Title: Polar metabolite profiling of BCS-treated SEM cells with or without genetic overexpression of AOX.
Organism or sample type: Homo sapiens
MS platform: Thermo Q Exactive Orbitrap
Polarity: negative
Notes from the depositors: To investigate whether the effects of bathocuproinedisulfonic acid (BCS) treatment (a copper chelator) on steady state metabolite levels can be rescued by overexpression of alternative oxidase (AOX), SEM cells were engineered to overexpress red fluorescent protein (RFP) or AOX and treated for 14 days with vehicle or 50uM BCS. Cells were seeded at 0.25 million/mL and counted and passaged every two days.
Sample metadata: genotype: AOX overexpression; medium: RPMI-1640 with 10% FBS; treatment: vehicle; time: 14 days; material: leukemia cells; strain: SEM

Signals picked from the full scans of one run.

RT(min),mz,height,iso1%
4.51,394.881,1.8e6,-
4.52,153.992,1.3e7,-
4.52,257.870,5.8e6,-
4.52,201.021,3.0e6,-
4.52,202.987,2.1e6,-
4.54,152.989,1.8e8,-
4.54,110.991,3.0e7,-
4.54,226.008,3.9e6,-
4.54,262.988,2.1e6,-
4.57,87.996,3.7e6,-
4.57,106.996,2.9e6,-
4.57,167.005,1.9e6,-
4.57,199.990,1.5e6,-
4.57,212.017,1.5e6,-
4.59,257.874,5.4e6,-
4.61,258.010,6.6e6,-
4.62,230.990,2.4e7,-
4.62,212.984,2.8e6,-
4.62,123.986,2.3e6,-
4.62,138.991,2.1e6,-
4.62,153.988,2.0e6,-
4.62,262.983,1.7e6,-
4.66,258.004,4.6e6,-
4.67,257.963,5.7e6,-
4.67,171.015,3.7e6,-
4.67,795.940,2.4e6,-
4.67,206.990,1.9e6,-
4.67,189.992,1.8e6,-
4.67,352.981,1.4e6,-
4.68,394.923,7.7e6,-
4.69,122.991,3.7e7,-
4.69,94.996,3.3e6,-
4.69,138.991,1.9e6,-
4.69,184.023,1.7e6,-
4.69,243.985,1.6e6,-
4.71,258.098,2.4e6,-
4.71,229.986,1.9e8,-
4.71,196.979,1.5e7,-
4.71,215.994,5.0e6,-
4.71,174.002,2.3e6,-
4.71,124.987,2.1e6,-
4.71,200.013,1.5e6,-
4.74,154.985,9.1e6,-
4.74,257.999,5.9e6,-
4.74,277.975,5.0e6,-
4.74,87.996,3.5e6,-
4.74,228.997,1.7e6,-
4.76,259.984,2.3e8,-
4.76,231.990,2.1e7,13
4.76,227.005,1.4e7,-
4.76,257.873,5.8e6,-
4.76,134.007,2.0e6,-
4.76,260.969,1.5e6,-
4.79,205.986,1.5e7,-
4.84,169.992,1.4e8,7
4.84,258.088,4.2e6,-
4.84,108.003,1.7e6,-
4.84,258.099,1.7e6,-
4.84,112.987,1.7e6,-
4.86,228.978,4.1e6,-
4.86,139.985,2.7e6,-
4.86,261.974,2.6e6,-
4.86,173.006,2.0e6,-
4.86,154.993,1.7e6,-
4.86,141.985,1.6e6,-
4.86,188.984,1.5e6,-
4.88,123.994,3.0e6,-
4.88,235.977,1.9e6,-
4.91,257.995,1.5e7,-
4.93,395.020,8.5e6,-
4.93,110.991,2.8e7,-
4.93,260.987,2.2e7,-
4.93,257.963,5.1e6,-
4.93,229.016,1.6e6,-
4.93,88.106,1.5e6,-
4.93,229.998,1.4e6,-
4.95,394.896,3.6e6,-
4.95,257.937,1.6e6,-
4.96,199.010,1.1e7,-
4.96,201.992,3.6e6,-
4.96,138.988,3.6e6,-
4.98,274.980,7.1e6,-
4.98,261.995,4.8e6,-
4.98,189.991,2.2e6,-
4.98,352.981,2.1e6,-
4.98,228.997,1.7e6,-
5.01,214.987,2.6e6,-
5.01,152.985,1.8e6,-
5.01,108.003,1.7e6,-
5.01,262.982,1.5e6,-
5.03,213.992,9.9e6,-
5.03,257.999,5.2e6,-
5.03,87.996,4.7e6,-
5.03,111.994,2.2e6,-
5.06,203.995,6.0e6,-
5.06,304.977,5.6e6,-
5.06,106.996,2.2e6,-
5.06,152.984,2.1e6,-
5.06,212.017,1.8e6,-
5.08,153.992,1.1e7,-
5.08,172.023,7.6e6,-
5.08,217.986,6.3e6,-
5.08,256.973,3.7e6,-
5.08,261.974,2.8e6,-
5.08,170.991,1.6e6,-
5.10,395.020,9.0e6,-
5.10,87.885,1.6e7,-
5.10,244.973,6.3e6,-
5.15,394.923,9.0e6,-
5.15,94.996,3.6e6,-
5.15,106.996,2.4e6,-
5.15,188.984,1.6e6,-
5.17,396.021,1.6e6,-
5.18,138.020,2.9e7,-
5.18,139.989,2.0e7,-
5.18,233.981,1.5e7,-
5.18,140.982,1.4e7,-
5.18,242.982,1.2e7,-
5.18,258.089,6.4e6,-
5.20,394.881,2.3e6,-
5.20,87.996,4.5e6,-
5.20,153.988,2.0e6,-
5.20,260.969,1.8e6,-
5.22,257.953,7.9e6,-
5.23,309.984,5.0e6,-
5.23,162.002,3.8e6,-
5.23,234.985,2.8e6,-
5.23,177.979,2.8e6,-
5.23,206.990,2.0e6,-
5.23,124.987,2.0e6,-
5.24,303.974,3.4e7,-
5.24,257.959,7.5e6,-
5.24,394.896,4.4e6,-
5.24,257.945,3.1e6,-
5.24,261.204,2.3e6,-
5.25,200.017,1.8e7,-
5.25,232.986,3.0e6,-
5.25,259.970,2.5e6,-
5.25,234.969,2.1e6,-
5.25,214.995,1.8e6,-
5.25,168.045,1.7e6,-
5.27,257.981,2.2e9,14
5.27,138.986,3.0e8,-
5.27,110.991,2.7e7,-
5.27,216.979,5.7e6,-
5.27,87.996,4.5e6,-
5.27,175.010,3.1e6,-
5.27,225.997,2.6e6,-
5.27,395.941,2.2e6,-
5.27,184.023,1.7e6,-
5.27,352.981,1.5e6,-
5.29,301.011,2.6e6,-
5.30,232.974,1.9e7,-
5.30,245.981,1.0e7,-
5.30,275.972,4.8e6,-
5.30,426.938,4.8e6,-
5.30,202.987,2.1e6,-
5.30,88.106,1.9e6,-
5.32,260.980,2.5e7,-
5.32,198.990,1.2e7,-
5.32,395.172,4.6e6,-
5.32,258.977,4.0e6,-
5.32,305.970,3.9e6,-
5.32,207.982,1.7e6,-
5.32,235.977,1.7e6,-
5.34,257.937,1.5e6,-
5.35,352.970,8.5e6,-
5.35,230.981,6.1e6,-
5.35,135.986,4.8e6,-
5.35,214.987,2.7e6,-
5.35,151.994,1.8e6,-
5.35,258.025,1.7e6,-
5.37,258.004,4.5e6,-
5.37,273.976,4.2e7,-
5.37,110.991,2.9e7,-
5.37,308.990,6.0e6,-
5.37,198.002,2.6e6,-
5.37,188.984,1.7e6,-
5.37,154.996,1.6e6,-
5.39,395.007,7.6e6,-
5.39,258.018,2.3e6,-
5.42,197.987,1.5e8,-
5.42,351.978,1.2e7,-
5.42,394.999,6.0e6,-
5.42,87.996,5.7e6,-
5.42,205.974,2.3e6,-
5.42,138.991,2.0e6,-
5.42,168.045,2.0e6,-
5.45,122.991,3.5e7,-
5.45,87.885,1.9e7,-
5.45,155.000,1.2e7,-
5.45,87.883,5.7e6,-
5.45,257.864,2.2e6,-
5.45,139.023,2.1e6,-
5.45,112.987,2.1e6,-
5.45,206.990,1.9e6,-
5.45,228.008,1.7e6,-
5.46,395.926,2.1e6,-
5.47,308.981,3.4e7,-
5.47,153.992,1.3e7,-
5.47,398.958,5.5e6,-
5.49,306.985,3.7e8,-
5.49,396.960,2.0e8,-
5.49,395.020,1.1e7,-
5.49,394.896,4.5e6,-
5.49,350.975,7.5e7,-
5.49,394.992,1.4e7,-
5.49,155.992,9.1e6,-
5.49,398.967,5.2e6,-
5.49,88.107,2.3e6,-
5.51,257.937,1.5e6,-
5.52,257.869,5.2e6,-
5.52,185.969,5.1e6,-
5.52,306.967,2.7e6,-
5.52,154.996,1.9e6,-
5.54,275.979,4.4e7,-
5.54,261.980,2.0e7,-
5.54,231.982,1.7e7,-
5.54,199.982,7.4e6,-
5.54,201.021,2.8e6,-
5.54,234.985,2.0e6,-
5.54,108.003,2.0e6,-
5.54,278.983,1.7e6,-
5.54,229.998,1.5e6,-
5.57,87.885,1.8e7,-
5.57,276.988,1.4e7,-
5.57,87.996,5.9e6,-
5.57,201.001,3.1e6,-
5.57,151.993,1.5e6,-
5.59,394.912,1.1e7,-
5.59,260.992,3.0e7,-
5.59,394.944,2.4e7,-
5.59,277.995,4.4e6,-
5.59,189.992,2.2e6,-
5.59,234.969,2.1e6,-
5.59,259.970,2.0e6,-
5.62,153.997,1.7e8,-
5.62,257.970,1.2e7,-
5.63,307.989,4.6e7,-
5.63,394.742,2.8e6,-
5.63,307.022,2.0e6,-
5.63,257.864,1.8e6,-
5.64,151.981,6.8e6,-
5.64,258.093,5.4e6,-
5.64,262.987,3.6e6,-
5.64,124.987,2.1e6,-
5.64,200.013,1.5e6,-
5.66,394.965,2.5e9,17
5.66,395.914,2.2e6,-
5.66,396.021,2.0e6,-
5.66,790.942,4.2e8,36
5.66,397.963,3.4e7,-
5.66,87.885,2.1e7,-
5.66,87.996,6.4e6,-
5.66,204.979,5.3e6,-
5.66,257.874,5.1e6,-
5.66,123.999,4.6e6,-
5.66,306.967,2.8e6,-
5.66,88.107,2.5e6,-
5.66,152.984,2.5e6,-
5.66,152.985,2.3e6,-
5.66,246.985,1.7e6,-
5.66,188.984,1.4e6,-
5.69,138.020,2.8e7,-
5.69,394.938,2.1e7,11
5.69,794.939,1.0e7,30
5.69,171.988,7.3e6,-
5.69,98.743,5.0e6,-
5.69,321.984,5.0e6,-
5.71,258.010,6.8e6,-
5.71,110.991,2.9e7,7
5.71,140.982,1.3e7,-
5.71,257.999,5.1e6,-
5.71,395.178,3.7e6,-
5.71,168.045,1.6e6,-
5.74,87.883,4.3e6,-
5.76,258.088,3.9e6,-
5.76,229.016,3.6e6,-
5.76,395.167,3.1e6,-
5.76,760.969,1.8e6,-
5.78,272.002,8.7e6,-
5.78,269.039,4.0e6,-
5.78,258.010,3.8e6,-
5.79,228.012,2.9e7,-
5.79,758.970,9.0e6,39
5.79,198.014,4.2e6,16
5.81,594.978,1.7e6,-
5.81,89.024,9.6e6,-
5.84,181.992,1.2e7,-
5.84,138.002,6.6e6,-
5.84,255.233,2.2e6,-
5.86,80.965,2.4e6,-
5.86,94.980,2.4e6,-
5.86,380.986,2.1e6,-
5.88,123.015,2.3e6,-
5.88,219.175,2.2e6,-
5.88,112.988,2.1e6,-
5.90,367.007,2.5e6,-
5.91,167.005,8.8e6,-
5.93,145.014,1.7e6,-
5.96,85.029,3.1e6,-
6.01,112.988,4.7e6,-
6.01,102.020,2.4e6,-
6.03,303.975,2.0e6,-
6.03,394.923,1.9e6,-
6.03,586.992,1.9e6,-
6.06,391.033,7.3e6,12
6.06,390.036,1.9e6,-
6.08,537.008,2.2e6,-
6.08,129.019,3.0e7,5
6.08,142.999,9.7e6,7
6.08,190.036,5.4e6,-
6.08,347.026,4.6e6,12
6.08,130.087,4.6e6,7
6.08,137.104,2.8e6,-
6.08,145.014,2.7e6,-
6.08,102.020,2.5e6,-
6.08,383.047,2.0e6,-
6.08,83.014,1.5e6,-
6.11,191.020,1.7e7,-
6.11,173.009,1.5e7,-
6.11,99.009,7.1e6,-
6.11,147.030,7.1e6,-
6.11,111.009,6.5e6,-
6.11,112.988,5.9e6,-
6.13,233.030,7.4e6,9
6.13,409.043,3.1e6,13
6.13,87.009,1.5e6,-
6.15,555.021,4.6e6,27
6.15,165.040,1.5e6,-
6.18,362.993,3.4e7,-
6.20,276.016,3.9e6,-
6.33,245.015,3.1e6,-
6.35,337.012,1.6e6,-
6.38,89.024,4.9e6,-
6.38,336.020,3.0e6,-
6.40,275.013,3.2e7,-
6.40,726.996,6.6e6,35
6.40,363.996,5.1e6,-
6.42,335.017,2.0e7,-
6.45,257.981,9.9e6,14
6.45,99.009,2.7e6,-
6.52,306.985,1.2e7,15
6.53,394.966,1.2e8,18
6.53,257.981,1.8e7,15
6.55,364.990,4.7e6,-
6.55,99.009,2.0e6,-
6.60,351.012,3.7e6,-
6.63,142.999,1.9e6,-
6.65,257.981,1.2e7,14
6.65,138.986,1.9e6,-
6.88,394.964,1.1e8,17
6.88,257.981,1.3e7,14
6.88,306.985,1.1e7,12
6.88,790.942,5.8e6,-
7.06,142.999,2.1e6,-
7.11,394.965,5.5e7,16
7.11,257.981,5.0e6,14
7.11,306.985,4.4e6,13
7.21,364.991,1.1e8,17
7.21,394.965,3.9e7,16
7.21,128.035,1.8e7,5
7.21,306.985,3.7e6,11
7.21,257.981,2.8e6,13
7.21,146.046,1.8e6,-
7.21,249.061,1.7e6,11
7.23,165.996,2.2e6,-
7.23,172.025,1.9e6,7
7.23,114.056,1.8e6,-
7.23,366.996,1.5e6,-
7.28,321.001,2.7e6,17
7.28,394.965,5.9e7,16
7.28,257.981,9.7e6,13
7.28,391.033,9.4e6,14
7.28,274.000,6.3e6,13
7.28,306.985,5.5e6,12
7.28,390.036,2.5e6,-
7.28,275.013,1.9e6,-
7.28,362.993,1.7e6,-
7.28,518.962,1.7e6,-
7.28,230.010,1.6e6,13
7.28,123.999,1.6e6,-
7.31,333.019,6.6e6,17
7.31,289.029,2.9e6,13
7.31,192.023,1.9e6,21
7.33,383.047,6.8e6,13
7.33,191.020,2.9e7,-
7.33,129.019,1.9e7,6
7.37,394.965,6.0e7,18
7.37,306.985,6.2e6,13
7.37,362.993,1.7e6,16
7.37,275.013,1.6e6,12
7.38,257.981,1.2e7,14
7.38,114.056,4.1e6,-
7.38,181.992,3.4e6,-
7.38,138.986,1.6e6,-
7.40,261.061,3.8e6,11
7.43,94.980,2.4e6,-
7.48,105.019,2.3e6,4
7.50,394.965,4.0e7,18
